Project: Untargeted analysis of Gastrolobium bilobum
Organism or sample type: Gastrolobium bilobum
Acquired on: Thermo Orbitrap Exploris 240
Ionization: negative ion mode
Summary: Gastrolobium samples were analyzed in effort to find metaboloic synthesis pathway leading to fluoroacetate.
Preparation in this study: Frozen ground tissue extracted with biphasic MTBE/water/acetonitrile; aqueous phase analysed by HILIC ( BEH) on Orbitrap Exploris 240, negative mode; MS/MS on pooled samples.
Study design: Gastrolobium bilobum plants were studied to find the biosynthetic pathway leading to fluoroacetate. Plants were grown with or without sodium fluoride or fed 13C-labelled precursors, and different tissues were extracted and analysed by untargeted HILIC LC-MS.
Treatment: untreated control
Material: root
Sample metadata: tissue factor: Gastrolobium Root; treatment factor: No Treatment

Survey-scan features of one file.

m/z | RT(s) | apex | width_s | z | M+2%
224.9088 | 17 | 2.6e5 | 1 | - | -
245.8949 | 17 | 2.3e5 | 1 | - | -
309.9817 | 17 | 1.9e5 | 1 | - | -
188.9332 | 17 | 1.6e5 | 5 | - | -
195.9060 | 17 | 1.6e5 | 1 | - | -
377.8960 | 17 | 1.3e5 | 1 | - | -
125.0244 | 17 | 1.3e5 | 1 | - | -
265.8772 | 17 | 1.3e5 | 1 | - | -
339.0207 | 17 | 1.2e5 | 1 | - | -
188.8948 | 17 | 1.1e5 | 1 | - | -
292.8963 | 17 | 1.1e5 | 1 | - | -
165.0226 | 17 | 1.1e5 | 7 | - | -
386.8414 | 17 | 9.5e4 | 3 | - | -
109.0295 | 17 | 9.5e4 | 1 | - | -
166.9986 | 17 | 9.2e4 | 1 | - | -
404.9149 | 17 | 9.2e4 | 1 | - | -
122.8943 | 17 | 8.3e4 | 1 | - | -
213.9169 | 17 | 7.8e4 | 1 | - | -
377.0705 | 17 | 7.3e4 | 1 | - | -
158.8468 | 17 | 7.1e4 | 1 | - | -
366.8572 | 17 | 6.9e4 | 1 | - | -
242.8992 | 17 | 6.1e4 | 1 | - | -
203.0351 | 17 | 5.1e4 | 1 | - | -
197.8898 | 17 | 2.5e5 | 2 | - | -
141.8681 | 17 | 2.3e5 | 1 | - | -
326.0730 | 17 | 1.6e5 | 1 | - | -
240.9021 | 17 | 1.6e5 | 1 | - | -
159.8787 | 17 | 9.2e4 | 1 | - | -
210.8674 | 17 | 8.0e4 | 1 | - | -
159.0300 | 17 | 4.6e4 | 5 | - | -
115.0036 | 17 | 3.8e5 | 0 | - | -
143.8652 | 17 | 1.3e5 | 1 | - | -
84.9512 | 17 | 1.2e5 | 1 | - | -
129.0194 | 17 | 8.8e4 | 2 | - | -
226.8012 | 17 | 5.0e4 | 1 | - | -
197.0092 | 17 | 4.4e4 | 1 | - | -
82.9541 | 17 | 3.8e5 | 1 | - | -
164.8361 | 17 | 3.3e5 | 2 | - | -
167.9318 | 17 | 1.3e5 | 1 | - | -
339.8382 | 17 | 1.3e5 | 2 | - | -
169.9288 | 17 | 5.4e4 | 1 | - | -
346.1144 | 17 | 4.6e4 | 1 | - | -
189.9316 | 17 | 1.4e5 | 2 | - | -
213.8833 | 17 | 1.2e5 | 2 | - | -
194.9244 | 17 | 5.6e4 | 4 | - | -
329.1243 | 17 | 5.4e4 | 1 | - | -
326.9034 | 17 | 5.2e4 | 2 | - | -
353.8491 | 17 | 5.0e4 | 2 | - | -
100.9335 | 18 | 3.7e5 | 1 | - | -
455.1382 | 18 | 4.6e4 | 4 | - | -
71.0138 | 18 | 1.7e5 | 1 | - | -
199.9813 | 18 | 1.3e5 | 2 | - | -
196.0615 | 18 | 7.9e4 | 1 | - | -
381.0252 | 18 | 6.2e4 | 1 | - | -
172.8680 | 18 | 4.8e4 | 2 | - | -
253.0120 | 18 | 3.5e5 | 1 | 1 | 31
197.8080 | 18 | 1.2e5 | 6 | - | -
333.0465 | 18 | 8.6e4 | 1 | - | -
237.0768 | 18 | 7.7e4 | 1 | - | -
199.0248 | 18 | 4.9e4 | 2 | - | -
331.0283 | 18 | 3.7e5 | 1 | 1 | -
139.0037 | 18 | 1.0e5 | 1 | - | -
210.0078 | 18 | 7.4e4 | 1 | - | -
249.9423 | 18 | 5.4e4 | 1 | - | -
99.0088 | 18 | 4.4e4 | 5 | - | -
170.8709 | 18 | 7.2e4 | 5 | - | -
88.0040 | 18 | 4.9e4 | 8 | - | -
256.0410 | 18 | 4.4e4 | 2 | - | -
258.9159 | 18 | 1.6e5 | 6 | - | -
241.1081 | 18 | 1.1e5 | 5 | - | -
275.9061 | 18 | 6.7e4 | 7 | - | -
177.9031 | 18 | 6.3e4 | 3 | - | -
233.9296 | 18 | 1.5e5 | 7 | - | -
213.8796 | 18 | 1.5e5 | 3 | - | -
394.0565 | 18 | 8.8e4 | 1 | - | -
116.9285 | 19 | 2.2e5 | 5 | - | -
301.0906 | 19 | 9.3e4 | 2 | - | -
349.8672 | 19 | 6.0e4 | 6 | - | -
250.0934 | 19 | 4.7e4 | 2 | - | -
129.9364 | 19 | 1.8e5 | 3 | - | -
308.0777 | 19 | 1.2e5 | 1 | - | -
299.9192 | 19 | 1.2e5 | 7 | - | -
99.9258 | 19 | 7.9e4 | 3 | - | -
199.8050 | 19 | 7.8e4 | 5 | - | -
343.2127 | 19 | 7.6e4 | 3 | - | -
142.9290 | 19 | 7.3e4 | 4 | - | -
255.0858 | 19 | 5.8e4 | 2 | - | -
101.9414 | 19 | 5.7e4 | 3 | - | -
174.9263 | 19 | 5.1e4 | 3 | - | -
215.8767 | 19 | 4.8e4 | 2 | - | -
508.1096 | 19 | 4.4e4 | 1 | - | -
232.9313 | 19 | 5.8e5 | 7 | - | -
175.9812 | 19 | 1.1e5 | 6 | - | -
195.8108 | 19 | 1.1e5 | 6 | - | -
171.9469 | 19 | 9.5e4 | 3 | - | -
226.0721 | 19 | 7.2e4 | 3 | - | -
126.9050 | 19 | 6.2e4 | 3 | - | -
163.8974 | 19 | 5.6e4 | 6 | - | -
223.9086 | 19 | 5.4e4 | 4 | - | -
285.9086 | 19 | 5.4e4 | 5 | - | -
